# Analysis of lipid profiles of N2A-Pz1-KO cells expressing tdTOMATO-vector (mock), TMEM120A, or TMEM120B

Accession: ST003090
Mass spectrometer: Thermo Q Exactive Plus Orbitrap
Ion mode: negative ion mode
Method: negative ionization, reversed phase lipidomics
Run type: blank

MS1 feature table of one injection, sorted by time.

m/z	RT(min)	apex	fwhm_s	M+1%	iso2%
219.9941	12.37	4.2e4	4	-	-
286.2742	12.38	7.7e4	5	-	-
299.0058	12.38	7.4e4	7	-	-
219.0302	12.38	4.5e4	49	-	-
283.0287	12.38	3.8e4	6	-	-
264.1604	12.38	3.7e4	5	-	-
208.9908	12.38	3.7e4	5	-	-
202.9397	12.38	3.3e4	8	-	-
322.9814	12.38	5.0e4	131	-	-
539.4140	12.38	4.2e4	5	-	-
481.0211	12.38	4.1e4	6	-	-
755.2974	12.38	3.4e4	11	-	-
202.0262	12.38	2.6e4	12	-	-
383.1892	12.39	5.3e4	8	-	-
457.0818	12.39	4.1e4	4	-	-
252.9978	12.39	3.8e4	8	-	-
743.5986	12.39	3.6e4	3	-	-
231.9783	12.39	3.0e4	4	-	-
445.3513	12.39	2.8e4	6	-	-
775.2848	12.40	3.6e4	3	-	-
201.1131	12.40	3.0e4	5	-	-
318.9044	12.40	2.6e4	13	-	-
673.2933	12.41	6.8e4	8	-	-
495.3031	12.41	5.0e4	8	-	-
207.9944	12.41	3.0e4	7	-	-
420.2943	12.41	2.2e4	8	-	-
257.2394	12.42	6.6e4	5	-	-
269.1757	12.42	2.7e4	8	-	-
725.4936	12.42	2.1e4	3	-	-
211.0587	12.42	1.8e4	8	-	-
316.9786	12.44	6.0e4	42	-	-
402.9999	12.44	3.9e4	44	-	-
464.0149	12.44	3.2e4	15	-	-
459.0788	12.44	2.8e4	16	-	-
218.0063	12.44	2.4e4	6	-	-
436.9511	12.44	2.3e4	5	-	-
372.3164	12.44	2.3e4	10	-	-
401.3441	12.44	2.1e4	12	-	-
235.0062	12.44	2.1e4	8	-	-
242.2205	12.44	2.0e4	3	-	-
694.2840	12.44	1.9e4	13	-	-
229.1807	12.44	1.9e4	4	-	-
435.3145	12.44	1.9e4	10	-	-
407.2922	12.44	1.8e4	13	-	-
203.9460	12.45	7.6e4	77	-	-
239.0337	12.45	2.6e4	17	-	-
235.9791	12.45	2.4e4	15	-	-
254.9608	12.45	2.3e4	2	-	-
279.1635	12.45	2.2e4	15	-	-
323.2201	12.45	2.0e4	11	-	-
237.0401	12.45	1.7e4	5	-	-
229.9423	12.46	2.8e4	9	-	-
247.0973	12.46	2.6e4	9	-	-
257.2397	12.47	5.3e4	5	-	-
320.9968	12.47	5.2e4	82	-	-
286.0388	12.47	5.0e4	18	-	-
212.9699	12.47	2.0e4	7	-	-
593.1765	12.47	2.0e4	7	-	-
537.0161	12.48	3.7e4	34	-	-
421.3297	12.48	3.5e4	11	-	-
563.2577	12.48	2.2e4	15	-	-
394.9756	12.48	2.0e4	15	-	-
229.1444	12.48	1.9e4	16	-	-
365.9561	12.48	1.9e4	5	-	-
485.0028	12.49	2.3e4	35	-	-
286.2739	12.49	2.0e4	5	-	-
253.1441	12.49	1.9e4	2	-	-
593.0202	12.49	1.8e4	6	-	-
222.0102	12.49	1.7e4	25	-	-
470.0324	12.50	3.4e4	57	-	-
514.9821	12.50	2.4e4	15	-	-
743.1394	12.50	2.2e4	10	67	-
205.9424	12.50	2.1e4	30	-	-
430.0541	12.50	2.0e4	5	-	-
383.3164	12.51	4.4e4	14	-	-
552.0350	12.51	1.9e4	6	-	-
502.2450	12.51	2.5e4	11	-	-
238.9688	12.51	2.4e4	7	-	-
482.7557	12.52	2.7e4	13	-	-
485.4208	12.52	2.0e4	6	-	-
257.2398	12.54	5.2e4	25	-	-
314.9783	12.54	2.9e4	21	-	-
241.1445	12.54	2.0e4	11	-	-
942.2107	12.54	1.8e4	9	-	-
347.0110	12.55	2.4e4	7	-	-
242.0823	12.55	2.0e4	104	-	-
257.1758	12.55	1.8e4	5	-	-
480.9843	12.56	2.0e4	4	-	-
511.0170	12.57	2.9e4	11	-	-
665.2478	12.57	1.7e4	19	-	-
297.0469	12.57	4.6e4	13	-	-
379.2828	12.57	2.6e4	12	-	-
341.1957	12.57	1.9e4	16	-	-
240.0592	12.58	5.6e4	10	-	-
943.2080	12.58	2.2e4	11	-	-
635.4527	12.58	2.0e4	8	-	-
241.0565	12.59	3.9e4	10	-	-
968.2283	12.59	3.9e4	6	68	57
307.0272	12.59	2.6e4	21	-	-
410.9929	12.59	2.3e4	18	-	-
941.2101	12.59	2.1e4	8	-	-
254.9610	12.59	1.9e4	20	-	-
484.2699	12.59	1.9e4	5	-	-
480.0275	12.59	1.8e4	9	-	-
218.9580	12.60	3.3e4	52	-	-
239.0951	12.60	1.8e4	6	-	-
298.2831	12.61	5.0e4	11	-	-
398.9817	12.61	2.7e4	8	-	-
362.2605	12.61	1.9e4	12	-	-
640.6250	12.62	2.9e4	7	-	-
224.0234	12.64	7.5e4	52	-	-
363.2515	12.64	2.2e4	16	-	-
230.9388	12.66	3.0e4	24	-	-
552.0350	12.68	1.8e4	8	-	-
233.0435	12.68	1.7e4	94	-	-
200.9608	12.68	1.7e4	9	-	-
239.1289	12.69	4.2e4	11	-	-
484.2699	12.70	1.9e4	8	-	-
309.0988	12.70	1.7e4	3	-	-
651.9483	12.73	1.7e4	6	-	-
388.0293	12.74	5.7e4	77	-	-
683.1736	12.74	3.0e4	6	61	-
210.9866	12.74	1.9e4	16	-	-
594.1221	12.75	2.4e4	10	-	-
202.9825	12.76	2.6e4	73	-	-
429.1539	12.76	2.2e4	7	-	-
455.0133	12.77	6.6e4	68	-	-
211.0588	12.77	1.8e4	17	-	-
593.1218	12.77	5.3e4	8	-	-
238.0374	12.77	3.3e4	12	-	-
203.0232	12.77	2.6e4	23	-	-
241.9787	12.77	2.3e4	7	-	-
594.9629	12.78	1.8e4	21	-	-
788.9771	12.78	1.8e4	6	-	-
644.9595	12.79	2.1e4	12	-	-
501.2418	12.80	6.2e4	91	-	-
286.0388	12.80	4.8e4	4	-	-
522.3219	12.80	3.8e4	15	-	-
346.1769	12.80	2.7e4	6	-	-
278.0330	12.80	1.8e4	8	-	-
619.3096	12.81	3.8e4	10	44	-
283.2280	12.81	1.7e4	21	-	-
564.3441	12.82	7.0e4	12	40	-
633.0352	12.82	2.6e4	43	-	-
532.0478	12.82	2.2e4	19	-	-
627.9118	12.82	1.9e4	20	-	-
239.0948	12.82	1.7e4	23	-	-
408.2988	12.83	4.8e4	10	-	-
760.5157	12.83	4.6e4	15	-	-
591.2779	12.83	2.0e4	12	-	-
352.3300	12.84	3.0e4	13	-	-
255.1966	12.84	1.7e4	6	-	-
261.0415	12.85	6.8e4	70	-	-
401.1299	12.85	3.1e4	37	-	-
551.0316	12.87	7.5e4	74	-	-
761.5190	12.87	2.6e4	16	-	-
885.5526	12.88	2.2e4	10	-	-
433.3302	12.88	1.8e4	17	-	-
348.9658	12.89	2.1e4	23	-	-
1042.2456	12.89	3.2e4	6	-	-
730.4496	12.89	2.0e4	4	-	-
427.2339	12.89	1.8e4	23	-	-
217.9617	12.90	2.0e4	33	-	-
394.1750	12.90	1.7e4	5	-	-
314.0778	12.91	7.7e4	11	-	-
240.0592	12.91	6.3e4	10	-	-
483.2622	12.91	2.5e4	4	-	-
459.3668	12.91	2.2e4	15	-	-
254.9609	12.91	2.0e4	6	-	-
411.3478	12.92	4.5e4	26	-	-
1043.2461	12.92	2.8e4	9	83	68
672.4666	12.92	2.0e4	9	-	-
263.0373	12.92	1.9e4	9	-	-
439.4154	12.92	1.9e4	11	-	-
292.0614	12.92	1.8e4	32	-	-
557.3047	12.93	3.0e4	11	-	-
297.0469	12.93	2.8e4	9	-	-
372.3164	12.93	2.6e4	9	-	-
234.0260	12.94	5.1e4	86	-	-
648.4455	12.94	4.6e4	10	-	-
407.2834	12.94	4.3e4	11	-	-
259.9007	12.94	1.9e4	33	-	-
209.0043	12.95	5.1e4	64	-	-
225.0617	12.95	3.7e4	12	-	-
628.4598	12.95	2.8e4	8	-	-
1015.2271	12.95	2.1e4	11	97	109
476.3048	12.95	2.1e4	10	-	-
471.4416	12.96	7.8e4	10	32	-
417.3205	12.96	6.9e4	12	-	-
834.5303	12.96	3.7e4	14	-	-
264.0336	12.96	3.0e4	6	-	-
455.3141	12.96	2.8e4	12	-	-
457.4260	12.96	2.3e4	12	-	-
415.3598	12.96	2.2e4	13	-	-
363.2515	12.96	1.9e4	42	-	-
786.5310	12.97	2.7e4	10	-	-
484.2698	12.97	2.6e4	6	-	-
475.3013	12.98	6.1e4	11	-	-
416.3235	12.98	3.0e4	10	-	-
421.2989	12.98	2.0e4	22	-	-
649.4488	12.98	1.9e4	10	-	-
257.2397	12.99	5.3e4	6	-	-
810.5305	12.99	2.1e4	9	-	-
471.3667	13.00	2.6e4	9	-	-
289.9979	13.00	2.2e4	4	-	-
463.3458	13.00	2.2e4	15	-	-
787.5345	13.00	1.9e4	9	-	-
835.5334	13.01	3.0e4	10	-	-
435.3454	13.01	2.9e4	15	-	-
233.0296	13.01	2.4e4	60	-	-
428.3792	13.01	1.8e4	8	-	-
409.3110	13.02	5.0e4	11	-	-
447.3453	13.02	4.5e4	14	-	-
531.3638	13.02	2.8e4	10	-	-
472.3860	13.02	2.6e4	13	-	-
207.0308	13.02	2.2e4	40	-	-
435.0259	13.02	4.3e4	102	-	-
299.2590	13.02	1.9e4	34	-	-
647.4655	13.03	4.5e4	17	55	-
473.3823	13.03	4.3e4	12	-	-
627.9118	13.03	1.8e4	15	-	-
239.0954	13.03	1.8e4	12	-	-
668.6557	13.04	3.5e4	6	-	-
593.0600	13.04	2.7e4	5	-	-
307.0272	13.04	2.2e4	13	-	-
266.9628	13.04	1.8e4	15	-	-
583.2450	13.05	3.3e4	53	-	-
429.3756	13.06	5.6e4	12	-	-
450.3644	13.07	2.9e4	7	-	-
644.9597	13.07	1.9e4	10	-	-
674.4861	13.07	1.9e4	21	-	-
255.1965	13.07	1.8e4	7	-	-
306.0449	13.08	3.2e4	47	-	-
338.3144	13.08	2.0e4	10	-	-
341.1087	13.08	1.7e4	32	-	-
275.1286	13.09	1.8e4	18	-	-
837.5518	13.10	2.2e4	15	-	-
673.4829	13.11	4.4e4	17	-	-
394.1749	13.11	2.1e4	11	-	-
410.3144	13.12	1.8e4	9	-	-
471.2621	13.15	2.0e4	12	-	-
433.0447	13.15	2.0e4	3	-	-
221.0465	13.15	1.8e4	21	-	-
338.9370	13.15	1.7e4	9	-	-
239.1289	13.16	4.3e4	31	-	-
836.5486	13.16	2.8e4	19	-	-
531.0443	13.17	7.8e4	106	-	-
257.2398	13.17	6.2e4	37	-	-
1118.2637	13.17	3.4e4	6	61	38
224.0278	13.17	2.6e4	8	-	-
1091.2454	13.17	2.2e4	10	-	-
1116.2654	13.18	4.1e4	6	-	-
314.0818	13.18	2.8e4	7	-	-
482.2545	13.18	2.1e4	11	-	-
812.5466	13.18	1.9e4	13	-	-
229.1808	13.19	1.9e4	9	-	-
315.0751	13.20	4.9e4	7	-	-
863.5685	13.20	2.1e4	10	-	-
1093.2435	13.20	1.7e4	4	-	-
382.3769	13.21	7.2e4	16	20	-
353.0228	13.21	5.0e4	115	-	-
699.4981	13.21	3.9e4	13	-	-
1089.2470	13.21	2.4e4	7	75	-
407.3141	13.21	1.8e4	15	-	-
463.3767	13.21	3.3e4	10	-	-
1117.2661	13.22	3.2e4	10	-	-
340.2103	13.22	2.0e4	54	-	-
1092.2452	13.22	1.7e4	11	-	-
790.5516	13.23	2.4e4	7	-	-
261.0025	13.23	2.0e4	8	-	-
383.3529	13.24	4.9e4	20	37	-
444.9845	13.24	3.8e4	71	-	-
613.0480	13.24	3.4e4	54	-	-
495.3032	13.24	2.5e4	14	-	-
239.0955	13.24	2.1e4	8	-	-
700.5014	13.24	1.8e4	9	-	-
517.0288	13.26	2.5e4	16	-	-
475.3437	13.27	2.2e4	27	-	-
323.2202	13.27	1.7e4	13	-	-
810.5285	13.28	3.7e4	16	62	-
627.9118	13.28	2.1e4	10	-	-
633.4863	13.28	1.9e4	18	-	-
507.3663	13.28	1.7e4	16	-	-
326.3143	13.29	4.0e4	12	-	-
426.3669	13.29	3.5e4	12	-	-
723.4978	13.29	2.8e4	12	-	-
239.0673	13.29	2.1e4	6	-	-
790.5620	13.31	2.4e4	8	-	-
838.5640	13.31	1.8e4	16	-	-
433.0448	13.32	2.0e4	9	-	-
223.0066	13.32	2.0e4	52	-	-
546.3874	13.34	2.7e4	15	-	-
228.0574	13.34	2.7e4	47	-	-
246.9895	13.36	1.9e4	9	-	-
200.9609	13.36	1.8e4	58	-	-
408.1905	13.37	1.8e4	13	-	-
477.3582	13.38	4.4e4	12	-	-
238.9688	13.38	1.8e4	5	-	-
675.4984	13.39	4.3e4	14	-	-
485.0028	13.39	1.8e4	24	-	-
227.0609	13.39	1.7e4	8	-	-
275.0400	13.40	1.8e4	37	-	-
486.9874	13.40	1.7e4	12	-	-
475.1745	13.40	2.4e4	51	-	-
515.3889	13.40	2.3e4	19	-	-
1191.2824	13.43	2.8e4	11	-	-
510.9879	13.43	2.3e4	11	-	-
1164.2639	13.44	2.0e4	11	-	-
239.0954	13.44	1.8e4	9	-	-
235.0063	13.44	1.8e4	51	-	-
545.3843	13.45	6.0e4	21	-	-
743.1396	13.45	2.4e4	13	-	-
725.5132	13.46	2.1e4	15	-	-
439.3791	13.47	5.9e4	20	33	-
1192.2811	13.47	3.5e4	8	63	-
395.1944	13.47	1.7e4	23	-	-
427.2339	13.47	2.3e4	17	-	-
814.5618	13.47	2.2e4	17	-	-
644.9596	13.47	1.9e4	43	-	-
221.0465	13.47	1.9e4	11	-	-
213.0153	13.47	1.7e4	6	-	-
224.0233	13.48	5.9e4	6	-	-
477.3218	13.48	5.3e4	29	-	-
282.9756	13.48	4.0e4	76	-	-
493.3521	13.48	3.0e4	14	-	-
430.3404	13.49	5.6e4	14	-	-
415.3224	13.49	1.8e4	19	-	-
1190.2814	13.50	2.9e4	9	-	-
407.2923	13.50	2.8e4	16	-	-
1165.2618	13.50	2.4e4	9	-	-
563.2576	13.50	2.2e4	16	-	-
243.1601	13.50	1.8e4	20	-	-
267.2329	13.50	1.7e4	10	-	-
390.0004	13.51	6.1e4	139	-	-
315.2287	13.51	2.1e4	16	-	-
474.3472	13.51	1.8e4	7	-	-
316.9074	13.51	1.8e4	10	-	-
435.3146	13.51	1.8e4	10	-	-
379.3579	13.52	4.3e4	21	-	-
760.5049	13.52	1.8e4	15	-	-
434.3112	13.53	3.7e4	15	-	-
397.3685	13.53	2.4e4	22	-	-
211.0588	13.53	2.0e4	56	-	-
490.3957	13.53	1.9e4	17	-	-
351.3266	13.53	1.8e4	5	-	-
432.3406	13.55	4.4e4	30	-	-
294.9502	13.55	1.9e4	66	-	-
1163.2631	13.55	1.8e4	13	-	-
702.5172	13.56	3.6e4	16	-	-
451.2992	13.56	2.7e4	19	-	-
501.4140	13.56	2.1e4	15	-	-
475.3766	13.56	1.8e4	16	-	-
665.3546	13.56	1.7e4	10	-	-
482.3273	13.57	4.6e4	12	-	-
472.0036	13.57	3.6e4	6	-	-
759.5018	13.57	3.4e4	18	-	-
514.4918	13.57	2.8e4	8	-	-
513.4135	13.57	2.3e4	15	-	-
463.3766	13.57	1.8e4	8	-	-
401.3443	13.58	3.3e4	8	-	-
700.4825	13.58	2.3e4	23	-	-
421.3297	13.59	5.0e4	10	29	-
523.3308	13.59	1.8e4	10	-	-
499.4728	13.60	3.3e4	11	-	-
483.3307	13.60	1.7e4	7	-	-
513.4884	13.60	6.4e4	13	-	-
315.0816	13.60	1.8e4	4	-	-
469.4067	13.60	1.8e4	17	-	-
307.0412	13.60	1.7e4	22	-	-
457.4067	13.62	2.2e4	10	-	-
266.9628	13.63	1.7e4	53	-	-
489.3925	13.64	4.7e4	18	-	-
816.5776	13.64	3.2e4	15	-	-
573.4112	13.64	2.4e4	12	-	-
241.0694	13.64	1.7e4	13	-	-
345.9685	13.64	1.7e4	4	-	-
257.2397	13.65	4.9e4	6	-	-
699.4792	13.65	3.5e4	25	-	-
727.5290	13.65	3.1e4	17	-	-
477.3922	13.65	3.1e4	15	-	-
762.4763	13.65	1.8e4	17	-	-
505.3926	13.66	1.8e4	13	-	-
491.4078	13.66	8.0e4	11	-	-
515.4290	13.66	4.3e4	10	33	-
316.0746	13.66	2.1e4	18	-	-
429.3753	13.66	1.9e4	11	-	-
445.3814	13.66	1.7e4	8	-	-
471.4224	13.67	4.1e4	10	-	-
239.0956	13.67	2.6e4	9	-	-
273.9763	13.67	1.9e4	29	-	-
728.5322	13.67	1.7e4	9	-	-
450.0449	13.68	4.5e4	20	-	-
514.4328	13.68	2.4e4	12	-	-
655.9426	13.68	1.8e4	3	-	-
411.3841	13.70	3.4e4	19	-	-
224.0234	13.71	6.2e4	49	-	-
792.5778	13.71	2.4e4	15	-	-
200.9973	13.71	2.0e4	22	-	-
313.2383	13.71	1.7e4	27	-	-
259.9007	13.72	2.2e4	34	-	-
